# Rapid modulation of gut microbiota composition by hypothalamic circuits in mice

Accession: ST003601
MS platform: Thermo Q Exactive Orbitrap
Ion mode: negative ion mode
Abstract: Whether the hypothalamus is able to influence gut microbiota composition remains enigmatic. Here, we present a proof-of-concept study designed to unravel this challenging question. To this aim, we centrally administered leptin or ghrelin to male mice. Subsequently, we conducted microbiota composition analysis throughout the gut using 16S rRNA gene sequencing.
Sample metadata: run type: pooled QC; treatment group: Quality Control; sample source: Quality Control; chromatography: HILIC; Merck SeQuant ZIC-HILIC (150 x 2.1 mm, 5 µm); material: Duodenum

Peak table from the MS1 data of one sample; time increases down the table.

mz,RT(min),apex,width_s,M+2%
183.0052,0.24,1.2e5,43,-
166.0552,0.29,2.1e4,20,-
66.0097,0.35,3.7e5,23,-
424.1771,0.35,2.5e4,26,-
82.9465,0.40,4.2e4,48,-
172.9424,0.40,2.9e4,20,-
199.0379,0.40,2.2e4,20,-
213.0002,0.40,2.1e4,26,-
99.0095,0.40,2.1e4,26,-
97.0052,0.40,1.7e4,13,-
91.0280,0.46,1.0e5,36,-
205.0369,0.46,1.8e4,26,-
61.9753,0.46,1.6e4,30,-
90.9815,0.57,1.2e5,63,-
90.9898,0.57,3.6e4,30,-
91.0175,0.57,2.5e4,23,-
91.0015,0.62,5.6e5,56,-
91.0267,0.62,1.1e5,13,-
107.9950,0.62,5.3e4,45,-
132.8663,0.62,2.3e4,36,-
236.0053,0.62,2.3e4,23,-
182.9236,0.67,6.8e4,36,-
167.0109,0.67,2.8e4,16,-
193.0874,0.67,2.3e4,23,-
137.9679,0.67,2.2e4,20,-
94.0121,0.67,2.1e4,33,-
249.0153,0.67,2.0e4,33,-
289.0676,0.67,2.0e4,16,-
145.0161,0.67,1.7e4,20,-
132.9930,0.78,7.2e5,26,-
91.0017,0.78,4.6e5,60,-
405.1953,0.78,2.9e5,10,-
351.1812,0.78,1.0e5,10,-
349.1658,0.84,5.4e4,20,-
279.2329,0.90,7.6e5,10,-
389.2005,0.90,5.2e5,13,-
361.2023,0.90,4.5e5,10,-
325.2386,0.90,2.2e5,17,-
347.1864,0.90,1.8e5,17,-
497.2940,0.90,1.1e5,10,-
423.2755,0.95,7.4e5,10,-
375.1849,0.95,3.4e5,14,-
375.2757,0.95,3.2e5,14,-
377.1979,0.95,2.6e5,17,-
391.1785,0.95,2.4e5,10,-
447.2753,0.95,2.0e5,24,-
327.2182,0.95,2.0e5,14,-
363.1817,0.95,1.6e5,20,-
379.2134,0.95,1.2e5,17,-
407.2111,0.95,1.2e5,13,-
365.2468,0.95,9.2e4,14,-
255.2328,0.95,8.5e4,40,-
511.2730,0.95,7.9e4,17,-
381.1925,0.95,4.5e4,37,-
349.2411,1.01,3.6e5,20,-
393.1925,1.01,2.9e5,24,-
129.0207,1.01,1.5e5,17,-
395.2080,1.01,1.4e5,40,-
159.0674,1.01,1.3e5,20,-
102.0206,1.01,1.1e5,14,-
79.9566,1.01,9.9e4,20,-
79.9551,1.01,6.4e4,14,-
91.0189,1.01,4.3e4,30,-
187.1094,1.01,4.3e4,33,-
510.2526,1.07,3.3e5,10,-
96.0099,1.07,3.1e5,14,-
166.0155,1.07,2.3e5,17,-
278.1068,1.07,1.5e5,10,-
323.1282,1.07,1.3e5,10,-
91.0118,1.07,5.8e4,24,-
235.0257,1.12,6.0e5,10,-
331.1222,1.12,5.9e5,10,-
313.0994,1.12,5.4e5,17,-
315.0963,1.12,1.9e5,13,-
132.0501,1.12,1.1e5,20,-
163.0262,1.12,8.1e4,20,-
144.0466,1.12,7.8e4,14,-
153.0316,1.12,6.8e4,36,-
72.9932,1.12,5.2e4,24,-
340.1186,1.18,8.0e5,20,-
148.0450,1.18,5.8e5,10,-
138.0209,1.18,4.8e5,17,-
315.1272,1.18,4.2e5,10,-
257.1759,1.18,2.8e5,20,-
280.0606,1.18,7.2e4,13,-
100.0049,1.18,6.1e4,20,-
140.0114,1.18,6.1e4,56,-
223.0095,1.18,5.5e4,13,-
69.0094,1.18,5.3e4,13,-
256.0771,1.18,4.0e4,17,-
164.0478,1.18,3.6e4,13,-
388.9696,1.18,3.3e4,13,-
141.9249,1.24,6.4e5,13,-
271.2274,1.24,5.0e5,13,-
441.2410,1.24,4.1e5,17,-
281.0989,1.24,3.5e5,17,-
121.0057,1.24,2.9e5,13,-
253.1810,1.24,2.8e5,20,-
140.9874,1.24,1.9e5,13,-
233.1551,1.24,1.9e5,13,-
